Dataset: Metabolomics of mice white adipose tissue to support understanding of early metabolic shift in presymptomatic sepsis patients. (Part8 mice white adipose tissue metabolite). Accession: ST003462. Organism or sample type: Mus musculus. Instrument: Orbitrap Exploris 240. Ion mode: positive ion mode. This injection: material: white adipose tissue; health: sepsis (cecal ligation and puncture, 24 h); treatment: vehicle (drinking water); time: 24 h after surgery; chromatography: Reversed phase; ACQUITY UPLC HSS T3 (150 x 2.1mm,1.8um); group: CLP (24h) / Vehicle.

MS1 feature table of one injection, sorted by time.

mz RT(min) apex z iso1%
265.155 6.53 6.2e5 1 15
297.191 6.53 2.0e5 - -
475.732 6.53 1.7e5 - -
160.133 6.53 1.4e5 - -
182.116 6.53 7.3e4 - -
357.214 6.53 6.6e4 - -
154.123 6.54 1.4e5 - -
217.107 6.54 1.3e5 - -
672.387 6.54 1.1e5 - -
731.686 6.54 9.0e4 - -
282.191 6.54 7.9e4 - -
334.178 6.54 7.5e4 - -
372.202 6.55 4.1e5 - -
248.222 6.55 3.1e5 - -
195.088 6.55 3.1e5 - -
418.265 6.55 2.1e5 - -
253.164 6.55 2.0e5 - -
213.073 6.55 1.2e5 - -
523.307 6.55 1.1e5 - -
631.849 6.55 8.8e4 - -
252.166 6.57 5.9e5 2 32
670.592 6.57 5.8e5 2 48
503.325 6.57 5.4e5 1 25
893.453 6.57 4.8e5 3 130
670.341 6.57 4.0e5 2 118
504.265 6.57 2.2e5 - -
631.203 6.57 1.6e5 - -
631.037 6.57 1.1e5 - -
729.388 6.57 1.0e5 - -
197.081 6.57 9.5e4 - -
320.162 6.57 9.0e4 - -
757.444 6.57 8.6e4 - -
153.055 6.57 8.1e4 - -
225.073 6.57 7.7e4 - -
415.254 6.58 2.2e5 - -
304.165 6.58 1.9e5 - -
757.243 6.58 1.2e5 - -
349.217 6.58 1.0e5 - -
278.888 6.58 7.0e4 - -
302.196 6.58 7.0e4 - -
